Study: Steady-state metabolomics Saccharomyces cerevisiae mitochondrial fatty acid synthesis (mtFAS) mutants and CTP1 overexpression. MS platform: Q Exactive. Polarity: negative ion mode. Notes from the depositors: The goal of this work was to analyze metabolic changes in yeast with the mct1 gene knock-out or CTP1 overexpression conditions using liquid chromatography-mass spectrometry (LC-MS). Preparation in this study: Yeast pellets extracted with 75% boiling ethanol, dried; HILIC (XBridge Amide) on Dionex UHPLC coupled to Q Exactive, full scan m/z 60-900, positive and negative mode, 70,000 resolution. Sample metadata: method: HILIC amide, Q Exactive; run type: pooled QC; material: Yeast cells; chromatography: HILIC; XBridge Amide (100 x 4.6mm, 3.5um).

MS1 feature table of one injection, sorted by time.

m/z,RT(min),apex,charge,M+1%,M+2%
180.922,11.86,4.0e6,-,-,-
394.754,11.86,4.0e6,-,-,-
264.095,11.86,1.8e6,-,-,-
686.688,11.86,1.2e6,-,-,-
566.636,11.86,4.8e6,-,-,-
106.041,11.86,2.0e6,-,-,-
220.876,11.86,1.6e6,-,-,-
832.431,11.86,1.4e6,-,-,-
650.597,11.86,1.2e6,-,-,-
740.515,11.86,1.2e6,-,-,-
658.551,11.88,2.5e6,1,11,-
117.929,11.88,1.7e6,-,-,-
830.433,11.88,1.3e6,-,-,-
88.041,11.88,5.3e6,-,-,-
115.004,11.88,4.9e6,-,-,-
568.633,11.88,3.0e6,-,-,-
79.957,11.88,2.4e6,-,-,-
194.906,11.89,5.2e6,-,-,-
620.595,11.89,2.5e6,-,-,-
312.790,11.89,1.3e6,-,-,-
278.981,11.89,3.8e6,1,12,-
486.669,11.89,1.4e6,-,-,-
252.915,11.89,7.6e6,-,-,-
656.554,11.89,3.7e6,-,-,-
156.927,11.89,3.6e6,-,-,-
176.934,11.89,3.6e6,-,-,-
175.937,11.89,3.3e6,1,21,-
272.837,11.89,1.7e6,-,-,-
448.712,11.89,1.3e6,-,-,-
618.598,11.90,4.5e6,-,-,-
198.974,11.90,2.7e6,-,-,-
718.563,11.90,1.6e6,-,-,-
197.886,11.90,1.4e6,-,-,-
680.606,11.91,2.1e6,-,-,-
580.641,11.91,6.8e6,-,-,-
582.639,11.91,3.4e6,-,-,-
716.565,11.91,2.6e6,-,-,-
106.041,11.91,1.6e6,-,-,-
754.525,11.91,1.3e6,-,-,-
544.683,11.92,4.8e6,-,-,-
814.532,11.92,1.1e6,-,-,-
678.608,11.93,3.4e6,-,-,-
158.939,11.93,2.2e6,-,-,-
98.959,11.93,2.2e6,-,-,-
233.883,11.94,2.5e6,-,-,-
776.577,11.95,6.5e6,-,-,-
778.574,11.95,4.5e6,1,8,30
644.648,11.95,2.2e6,-,-,-
236.877,11.95,1.2e6,-,-,-
79.957,11.96,7.9e6,-,-,-
194.934,11.96,3.2e6,-,-,-
234.888,11.96,2.0e6,-,-,-
912.501,11.96,1.8e6,-,-,-
97.964,11.96,1.7e6,-,-,-
914.498,11.96,1.4e6,-,-,-
370.803,11.98,6.3e6,-,-,-
194.934,11.98,3.9e6,-,-,-
97.960,11.99,8.0e6,-,-,-
330.851,12.00,1.3e6,-,-,-
664.117,12.04,1.2e6,-,-,-
348.814,12.08,2.3e6,-,-,-
196.932,12.08,3.2e6,-,-,-
216.909,12.10,5.7e6,-,-,-
352.833,12.10,1.3e6,-,-,-
194.934,12.11,6.0e6,-,-,-
195.927,12.11,3.2e6,-,-,-
350.810,12.11,1.2e6,-,-,-
98.959,12.11,3.8e6,-,-,-
741.998,12.11,1.4e6,-,-,-
194.918,12.11,1.2e6,-,-,-
128.036,12.12,8.3e6,-,-,-
138.971,12.12,1.3e6,-,-,-
180.883,12.13,2.5e6,-,-,-
257.845,12.13,2.0e6,-,-,-
236.884,12.13,1.6e6,-,-,-
177.888,12.14,1.2e6,-,-,-
261.835,12.14,3.5e6,-,-,-
194.934,12.14,3.3e6,-,-,-
439.076,12.15,5.5e6,-,-,-
158.939,12.15,1.8e6,-,-,-
260.839,12.16,4.8e6,1,11,-
401.130,12.16,2.4e6,1,19,-
197.886,12.16,1.4e6,-,-,-
341.109,12.17,4.1e6,1,16,-
387.114,12.17,3.7e6,-,-,-
134.916,12.20,1.7e6,-,-,-
295.893,12.22,2.0e6,-,-,-
365.051,12.28,3.4e6,-,-,-
420.996,12.30,8.2e6,1,10,4
367.047,12.30,1.4e6,-,-,-
268.916,12.31,5.3e6,-,-,-
178.884,12.31,1.9e6,-,-,-
259.013,12.31,1.2e6,1,7,-
270.932,12.32,2.3e6,-,-,-
603.004,12.32,1.6e6,-,-,-
328.937,12.32,1.6e6,1,13,-
445.981,12.33,8.5e6,1,21,4
194.906,12.34,4.8e6,-,-,-
134.895,12.35,5.3e6,-,-,-
136.892,12.35,1.6e6,-,-,-
115.004,12.36,6.2e6,1,5,-
587.030,12.36,1.9e6,-,-,-
113.025,12.36,1.6e6,-,-,-
308.099,12.36,1.2e6,1,13,-
175.061,12.36,1.5e6,-,-,-
134.865,12.36,1.1e6,-,-,-
116.072,12.38,1.2e6,-,-,-
333.059,12.39,2.6e6,1,12,-
473.163,12.40,2.7e6,-,-,-
439.076,12.43,7.0e6,-,-,-
662.102,12.43,6.2e6,-,-,-
446.152,12.43,2.7e6,-,-,-
406.109,12.43,1.7e6,-,-,-
730.090,12.43,1.1e6,-,-,-
562.036,12.43,2.4e6,1,20,6
155.066,12.43,1.4e6,-,-,-
663.106,12.44,1.5e6,-,-,-
118.051,12.44,1.3e6,-,-,-
684.084,12.44,1.1e6,1,32,-
415.109,12.44,1.2e6,-,-,-
112.986,12.45,2.2e6,-,-,-
141.017,12.45,6.4e6,1,6,-
179.062,12.45,2.6e6,1,11,-
1004.219,12.46,1.8e6,1,37,-
134.048,12.46,1.7e6,-,-,-
721.181,12.46,1.9e6,-,-,-
153.017,12.47,3.9e6,1,7,-
125.025,12.47,3.2e6,-,-,-
339.093,12.47,2.8e6,1,15,-
460.167,12.47,1.6e6,-,-,-
102.028,12.47,1.5e6,-,-,-
684.229,12.47,1.2e6,1,35,-
289.054,12.48,8.2e6,-,-,-
127.002,12.48,6.2e6,-,-,-
409.096,12.48,5.5e6,-,-,-
112.986,12.48,2.3e6,-,-,-
171.028,12.48,2.2e6,-,-,-
112.041,12.48,1.5e6,-,-,-
139.002,12.48,4.4e6,-,-,-
247.044,12.48,4.2e6,-,-,-
157.012,12.48,3.1e6,-,-,-
423.112,12.48,2.9e6,1,16,-
343.114,12.48,2.2e6,1,16,-
223.071,12.48,1.8e6,-,-,-
243.049,12.48,1.4e6,-,-,-
90.028,12.48,1.4e6,-,-,-
585.165,12.48,1.2e6,-,-,-
303.070,12.49,5.7e6,1,13,-
683.225,12.49,4.7e6,-,-,-
261.059,12.49,3.0e6,1,11,-
543.155,12.49,2.4e6,-,-,-
115.040,12.49,1.2e6,-,-,-
305.088,12.49,4.6e6,-,-,-
73.029,12.49,2.9e6,-,-,-
363.091,12.49,1.9e6,-,-,-
706.211,12.50,2.8e6,-,-,-
95.014,12.50,1.7e6,-,-,-
131.035,12.50,6.8e6,-,-,-
281.088,12.51,6.5e6,1,13,3
96.970,12.51,6.4e6,-,-,-
87.009,12.51,3.8e6,-,-,-
400.146,12.51,2.0e6,1,20,-
803.176,12.51,2.0e6,-,-,-
251.077,12.51,5.7e6,-,-,-
311.098,12.51,2.9e6,1,15,-
85.030,12.52,5.0e6,-,-,-
112.986,12.52,2.5e6,-,-,-
387.133,12.52,1.9e6,1,28,-
114.028,12.52,1.1e6,-,-,-
401.130,12.52,1.8e6,1,19,-
70.030,12.52,1.3e6,-,-,-
495.195,12.53,1.5e6,1,34,-
149.046,12.53,8.1e6,1,8,-
142.051,12.53,6.7e6,1,8,-
112.041,12.53,2.9e6,1,6,-
280.104,12.53,2.2e6,1,12,-
232.083,12.53,1.8e6,1,19,-
704.224,12.53,1.6e6,-,-,-
160.062,12.53,1.4e6,-,-,-
251.961,12.53,1.2e6,-,-,-
682.241,12.53,1.1e6,-,-,-
250.093,12.54,8.6e6,1,11,-
130.088,12.54,3.2e6,1,7,-
634.257,12.54,1.7e6,-,-,-
96.973,12.54,1.3e6,-,-,-
322.114,12.54,1.2e6,-,-,-
403.121,12.54,3.9e6,-,-,-
202.072,12.54,1.2e6,-,-,-
380.086,12.54,2.1e6,-,-,-
341.025,12.54,2.0e6,-,-,-
459.045,12.54,2.0e6,1,21,-
292.140,12.54,1.3e6,-,-,-
175.061,12.54,1.3e6,-,-,-
190.072,12.54,1.2e6,-,-,-
376.102,12.55,4.6e6,1,17,24
132.868,12.55,2.7e6,-,-,-
220.083,12.55,2.2e6,-,-,-
461.069,12.55,2.1e6,1,15,-
88.041,12.55,1.6e6,-,-,-
195.051,12.55,1.2e6,-,-,-
146.046,12.55,3.4e6,1,6,-
134.865,12.55,1.5e6,-,-,-
194.906,12.55,1.5e6,-,-,-
299.015,12.55,1.1e6,-,-,-
132.031,12.56,8.3e6,1,4,-
115.004,12.56,6.3e6,1,4,-
96.973,12.56,2.0e6,-,-,-
688.172,12.56,1.5e6,-,-,-
308.099,12.56,1.4e6,1,18,-
178.973,12.56,1.3e6,-,-,-
237.028,12.57,2.5e6,-,-,-
168.991,12.57,2.2e6,-,-,-
511.107,12.57,2.0e6,1,19,-
601.139,12.58,5.6e6,1,23,-
441.034,12.58,7.6e6,1,22,6
440.050,12.58,1.3e6,1,26,-
559.046,12.59,2.2e6,-,-,-
205.035,12.60,2.8e6,1,9,-
166.975,12.60,3.5e6,1,5,-
184.986,12.61,2.7e6,-,-,-
111.009,12.62,4.0e6,-,-,-
96.973,12.63,2.5e6,-,-,-
123.902,12.63,1.3e6,-,-,-
173.009,12.64,1.7e6,-,-,-
322.045,12.64,3.5e6,1,10,-
275.125,12.64,3.0e6,1,15,-
439.075,12.64,4.3e6,-,-,-
257.114,12.65,1.4e6,1,14,-
427.026,12.65,1.3e6,-,-,-
176.936,12.66,3.1e6,-,-,-
174.947,12.67,1.3e6,-,-,-
289.033,12.68,2.4e6,1,9,-
179.885,12.68,1.7e6,-,-,-
197.895,12.68,1.5e6,-,-,-
98.956,12.68,1.3e6,-,-,-
362.051,12.70,7.1e6,1,10,-
96.973,12.73,1.8e6,-,-,-
604.070,12.74,5.2e6,1,20,5
402.995,12.74,6.1e6,-,-,-
96.963,12.75,2.3e6,-,-,-
96.973,12.75,1.9e6,-,-,-
96.963,12.76,2.3e6,-,-,-
356.990,12.77,8.6e6,1,7,4
357.000,12.78,1.2e6,-,-,-
519.052,12.78,5.6e6,1,15,5
111.009,12.79,8.3e6,-,-,-
199.001,12.80,2.6e6,1,5,-
462.067,12.80,1.6e6,1,16,-
132.868,12.81,1.6e6,-,-,-
425.081,12.81,6.4e6,-,-,-
554.123,12.81,2.4e6,-,-,-
485.994,12.81,1.6e6,-,-,-
615.037,12.81,1.5e6,-,-,-
320.985,12.82,1.2e6,-,-,-
125.792,12.83,1.5e6,-,-,-
672.059,12.83,5.3e6,-,-,-
84.801,12.83,1.5e6,-,-,-
689.155,12.84,1.9e6,1,18,-
585.164,12.84,1.9e6,-,-,-
673.062,12.85,1.7e6,-,-,-
604.148,12.85,2.2e6,-,-,-
612.148,12.85,2.4e6,-,-,-
502.777,12.85,1.2e6,-,-,-
674.057,12.86,3.1e6,1,34,-
111.927,12.86,1.4e6,-,-,-
546.167,12.86,6.9e6,1,23,-
567.162,12.86,2.0e6,-,-,-
636.198,12.87,2.2e6,-,-,-
503.545,12.87,1.3e6,-,-,-
658.231,12.87,5.2e6,1,25,-
125.792,12.87,2.7e6,-,-,-
650.215,12.87,1.5e6,-,-,-
504.151,12.88,5.7e6,-,-,-
621.097,12.88,5.4e6,1,29,-
221.067,12.88,4.9e6,-,-,-
179.056,12.88,3.8e6,-,-,-
305.069,12.88,3.0e6,-,-,-
593.157,12.88,1.7e6,-,-,-
113.025,12.88,1.6e6,-,-,-
111.929,12.88,3.4e6,-,-,-
571.149,12.88,2.4e6,-,-,-
112.040,12.88,1.3e6,-,-,-
552.175,12.89,4.2e6,-,-,-
743.186,12.89,2.1e6,-,-,-
323.098,12.89,1.5e6,-,-,-
631.171,12.89,1.3e6,-,-,-
507.170,12.89,1.9e6,-,-,-
611.145,12.90,8.3e6,-,-,-
603.087,12.92,6.9e6,1,31,-
239.017,12.92,2.5e6,-,-,-
587.124,12.92,1.7e6,-,-,-
647.144,12.92,1.4e6,-,-,-
679.117,12.92,1.4e6,-,-,-
89.025,12.93,1.7e6,-,-,-
111.009,12.93,8.3e6,-,-,-
287.077,12.94,3.0e6,1,15,-
129.020,12.95,1.1e6,-,-,-
505.989,12.96,1.4e6,-,-,-
87.009,12.96,1.5e6,-,-,-
173.009,12.96,1.7e6,-,-,-
442.017,12.97,1.2e6,-,-,-
96.964,12.98,1.6e6,-,-,-
241.012,13.00,1.2e6,1,9,-
421.075,13.00,1.5e6,-,-,-
341.109,13.03,4.4e6,1,14,3
358.948,13.03,1.6e6,-,-,-
439.086,13.04,1.6e6,1,17,-
439.076,13.04,1.4e6,-,-,-
196.886,13.06,1.2e6,-,-,-
176.936,13.08,2.0e6,-,-,-
96.963,13.08,1.6e6,-,-,-
197.895,13.08,1.4e6,-,-,-
96.963,13.11,1.6e6,-,-,-
179.885,13.14,1.5e6,-,-,-
221.060,13.14,8.0e6,1,8,5
78.959,13.18,8.7e6,-,-,-
96.963,13.19,1.5e6,-,-,-
78.959,13.24,6.2e6,-,-,-
96.963,13.25,1.3e6,-,-,-
600.151,13.31,1.4e6,-,-,-
502.178,13.32,4.0e6,1,23,5
96.970,13.33,6.2e6,-,-,-
274.872,13.43,1.3e6,-,-,-
665.215,13.56,1.1e6,1,27,8
96.970,13.69,3.9e6,-,-,-
96.961,13.76,4.7e6,-,-,-
96.970,13.83,3.4e6,-,-,-
96.970,13.87,3.5e6,-,-,-
96.960,13.95,3.5e6,-,-,-
96.970,13.98,3.1e6,-,-,-
96.970,14.12,2.8e6,-,-,-
111.009,14.15,2.4e6,-,-,-
96.960,14.20,2.8e6,-,-,-
106.041,14.21,1.6e6,1,5,-
96.960,14.25,2.6e6,-,-,-
96.970,14.26,2.7e6,-,-,-
96.970,14.31,2.5e6,-,-,-
96.960,14.31,2.4e6,-,-,-
96.960,14.37,2.2e6,-,-,-
96.970,14.39,2.5e6,-,-,-
96.960,14.41,2.3e6,-,-,-
111.009,14.47,1.7e6,-,-,-
78.959,14.48,2.1e6,-,-,-
136.892,14.51,1.2e6,-,-,-
78.959,14.52,2.0e6,-,-,-
96.961,14.53,2.1e6,-,-,-
111.009,14.53,1.7e6,-,-,-
272.883,14.56,3.3e6,-,-,-
195.906,14.56,2.8e6,-,-,-
96.970,14.62,2.3e6,-,-,-
111.009,14.63,1.5e6,-,-,-
96.960,14.70,2.0e6,-,-,-
117.929,14.77,1.4e6,-,-,-
96.960,14.79,1.8e6,-,-,-
236.953,14.89,2.0e6,-,-,-
96.970,14.94,2.2e6,-,-,-
96.970,14.99,2.2e6,-,-,-
96.970,15.02,2.2e6,-,-,-
78.959,15.05,1.9e6,-,-,-
96.970,15.07,2.3e6,-,-,-
96.970,15.12,2.4e6,-,-,-
136.892,15.14,1.3e6,-,-,-
96.970,15.17,2.5e6,-,-,-
134.895,15.24,4.3e6,-,-,-
111.009,15.26,4.3e6,-,-,-
116.072,15.34,1.2e6,-,-,-
130.088,15.35,3.2e6,1,7,-
78.959,15.35,3.0e6,-,-,-
158.939,15.36,1.4e6,-,-,-
96.970,15.38,4.1e6,-,-,-
271.081,15.38,1.3e6,-,-,-
146.046,15.39,1.6e6,-,-,-
619.305,15.39,1.4e6,-,-,-
307.151,15.39,1.2e6,-,-,-
131.087,15.40,3.3e6,-,-,-
521.328,15.40,2.2e6,-,-,-
445.193,15.42,1.4e6,-,-,-
156.078,15.43,4.3e6,-,-,-
369.198,15.43,2.5e6,-,-,-
385.172,15.43,1.2e6,-,-,-
347.216,15.44,1.9e6,-,-,-
293.063,15.44,1.1e6,-,-,-
131.087,15.47,2.9e6,-,-,-
146.096,15.48,1.3e6,-,-,-
154.062,15.48,3.5e6,-,-,-
132.031,15.51,2.4e6,-,-,-
106.041,15.52,1.3e6,-,-,-
131.087,15.53,2.2e6,-,-,-
145.105,15.54,1.3e6,-,-,-
131.087,15.57,1.8e6,-,-,-
196.994,15.62,1.3e6,-,-,-
172.958,15.63,1.5e6,-,-,-
131.087,15.63,1.2e6,-,-,-
78.959,15.73,2.0e6,-,-,-
111.009,15.74,1.7e6,-,-,-
78.959,15.81,1.8e6,-,-,-
111.009,15.81,1.7e6,-,-,-
78.959,15.84,1.8e6,-,-,-
78.959,15.94,1.7e6,-,-,-
272.883,15.95,2.5e6,-,-,-
